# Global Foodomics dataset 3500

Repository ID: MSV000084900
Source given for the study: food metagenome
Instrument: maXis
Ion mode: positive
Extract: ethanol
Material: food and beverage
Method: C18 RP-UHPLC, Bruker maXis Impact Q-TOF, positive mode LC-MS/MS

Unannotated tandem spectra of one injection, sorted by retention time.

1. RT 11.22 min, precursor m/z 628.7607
strong (>30%): 628.7591
weak (<5%): 158.9625 467.3132 505.3343

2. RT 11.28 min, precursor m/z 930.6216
strong (>30%): 930.6204
medium (5-30%): 475.2855 533.3274 591.3775 765.4924 928.1323 928.6374
weak (<5%): 87.0437 99.0799 115.0743 248.8575 359.2088 417.2488 649.4127 650.4247 707.4489 737.5121 823.5342 824.5446 881.5839

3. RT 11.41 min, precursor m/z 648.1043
strong (>30%): 337.1061 648.1056
medium (5-30%): 207.0223 338.1063
weak (<5%): 331.2191 337.0632 380.2562 496.8371 505.3226

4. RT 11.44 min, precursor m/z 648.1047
strong (>30%): 648.1033
medium (5-30%): 337.1030
weak (<5%): 132.9901 338.1117 380.2470 409.2725 438.2849 447.2920 468.3203 632.4196

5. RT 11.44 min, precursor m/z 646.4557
strong (>30%): 337.1041 447.2946 467.3085
medium (5-30%): 438.7896 533.3281 621.4241

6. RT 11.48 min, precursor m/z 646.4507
strong (>30%): 203.0515 231.0860 285.8193 337.1024 448.2953 481.3042 621.4186 632.4241
medium (5-30%): 389.2523

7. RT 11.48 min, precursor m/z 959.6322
strong (>30%): 959.6392
medium (5-30%): 591.3770 707.4575
weak (<5%): 157.1244 200.1211 208.9101 475.2778 475.3008 476.2866 533.3320 649.4144 765.4866 766.5134 881.5815 939.6317 957.1599 957.6634

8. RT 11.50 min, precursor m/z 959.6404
strong (>30%): 959.6393
medium (5-30%): 190.8992 649.4086 707.4651 765.4940 957.1638
weak (<5%): 87.0499 99.0794 117.0922 157.1248 200.1196 417.2474 475.2822 533.3311 534.3331 591.3758 823.5492 939.6152 957.6534

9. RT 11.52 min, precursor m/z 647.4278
strong (>30%): 337.1044 647.4246
medium (5-30%): 135.0040 338.1117 380.2452 417.2430 505.3465 632.4244 632.7666

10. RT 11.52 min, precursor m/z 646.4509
strong (>30%): 135.0030 203.0573 207.0239 337.1083 447.2976

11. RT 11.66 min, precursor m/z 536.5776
strong (>30%): 203.0530 536.5787
medium (5-30%): 282.2794
weak (<5%): 135.0066 162.9960 204.0565 231.0828 284.2926 299.3088 336.8076 363.7937 381.8009 415.8069 534.5646

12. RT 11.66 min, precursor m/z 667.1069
strong (>30%): 667.1053
medium (5-30%): 135.0032 158.9643 231.0847 423.2548 438.2888 452.2768 533.3262

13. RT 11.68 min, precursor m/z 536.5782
strong (>30%): 536.5797
medium (5-30%): 203.0530 284.2960
weak (<5%): 129.9900 135.0020 282.2832 285.2931 299.3009 336.8030 381.8006 426.7966 489.8088 534.6018

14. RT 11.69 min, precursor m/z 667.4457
strong (>30%): 667.4466
medium (5-30%): 447.2962 481.3044 651.4373 651.7775
weak (<5%): 207.0249 215.1397 311.2967 380.2540 438.7886

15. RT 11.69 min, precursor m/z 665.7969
strong (>30%): 87.0481 158.9667 324.8989 337.1080 359.2027 389.2549 409.2711 417.2456 438.2896 447.2964 452.2914 467.8075 475.2831 481.3202 533.3327 534.3358 649.4185 651.4360 651.7773 662.7518 663.5109

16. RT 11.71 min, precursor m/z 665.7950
strong (>30%): 90.9758 136.0620 158.9626 231.0849 365.1437 409.2673 417.2480 447.2952 475.2802 487.3154 651.4301 651.7709 652.4384

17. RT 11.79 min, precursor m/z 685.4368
strong (>30%): 685.4370
weak (<5%): 685.2480

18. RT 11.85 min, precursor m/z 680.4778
strong (>30%): 365.1366 495.2689 551.3295 607.3959 663.4489 680.4688
medium (5-30%): 135.0022 175.0003 226.9492 337.1049 366.1476 438.2884 439.2041 496.3211 552.3347 554.3775 608.3952 609.3997 664.4642 677.4039

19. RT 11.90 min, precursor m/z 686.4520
strong (>30%): 686.4517
medium (5-30%): 671.1165
weak (<5%): 87.0460 135.0029 184.9829 190.9014 226.9504 417.2522 452.2845 481.3093 510.3331 533.3342 670.7760 671.7825 683.4542

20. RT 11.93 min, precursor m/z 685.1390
strong (>30%): 135.0002 351.2310 417.2487 423.2616 423.7676 452.2836 481.3093 649.4058 670.7743 681.4663 683.4478

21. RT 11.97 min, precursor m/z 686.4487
strong (>30%): 686.4521
medium (5-30%): 132.9896 135.0043 525.8554 683.4460
weak (<5%): 200.1212 438.2826 559.5144 649.4175 670.7855 671.1086 671.4308 684.4501

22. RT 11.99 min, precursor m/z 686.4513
strong (>30%): 686.4521
medium (5-30%): 423.2566 452.2917 467.3206 671.1155 683.4391
weak (<5%): 135.0093 184.9767 186.1236 481.8160

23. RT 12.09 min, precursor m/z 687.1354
strong (>30%): 685.4349 687.1390
medium (5-30%): 135.0048 438.2925 447.2948
weak (<5%): 389.2520

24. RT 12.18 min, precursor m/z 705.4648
strong (>30%): 705.4677
medium (5-30%): 87.0446 158.9622 203.0541 226.9485 337.1040 481.3108 539.3549 568.3591 690.1262 690.4774
weak (<5%): 365.1345 417.2503 452.7879

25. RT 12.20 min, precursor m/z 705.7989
strong (>30%): 705.8003
medium (5-30%): 203.0538 207.0209 475.2826 510.3260 539.3498 690.4548 691.1328
weak (<5%): 134.9993 226.9518 337.1024 365.1310 481.3116 481.8034

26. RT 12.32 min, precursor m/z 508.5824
strong (>30%): 508.5829
weak (<5%): 135.0040 160.0337 176.0676 203.0535 207.0242 254.2821 256.3030 270.3193

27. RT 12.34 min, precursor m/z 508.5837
strong (>30%): 508.5823
weak (<5%): 135.0026 203.0497 207.0280 270.3208 492.5452 506.5648

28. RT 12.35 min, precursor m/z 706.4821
strong (>30%): 706.4800
medium (5-30%): 135.0016 190.9008 203.0503 365.1388 554.3796

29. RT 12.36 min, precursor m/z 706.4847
strong (>30%): 706.4832
medium (5-30%): 207.0270 337.1095 380.2463 438.2870 447.2943
weak (<5%): 158.9646 203.0521 563.3834

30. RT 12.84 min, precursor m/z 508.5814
strong (>30%): 508.5822
weak (<5%): 132.9864 135.0023 184.9827 203.0533 256.2592 270.3079 270.9781

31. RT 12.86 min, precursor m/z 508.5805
strong (>30%): 508.5833
weak (<5%): 135.0014 203.0532 254.2836 506.5567

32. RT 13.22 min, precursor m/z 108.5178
strong (>30%): 57.9379 88.0040 97.0094 99.9504 101.9481 106.0157
medium (5-30%): 87.0040 90.9487 102.9583

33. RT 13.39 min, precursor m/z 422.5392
strong (>30%): 131.0011 149.0130 167.0227
medium (5-30%): 314.9394 331.9554 393.9635

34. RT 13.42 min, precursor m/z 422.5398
strong (>30%): 131.0016 149.0132 167.0222
medium (5-30%): 247.9061 264.8996 310.9726 393.9818

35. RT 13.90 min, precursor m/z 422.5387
strong (>30%): 131.0024 149.0121
medium (5-30%): 119.0000 351.9664

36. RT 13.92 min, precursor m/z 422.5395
strong (>30%): 131.0010 149.0096 167.0228
medium (5-30%): 393.9614

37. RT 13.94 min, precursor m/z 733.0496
strong (>30%): 131.0027 377.0188 622.0327 644.0120
medium (5-30%): 115.0332 149.0139 167.0218 386.0251 602.0303 623.0350 645.0067 697.9856
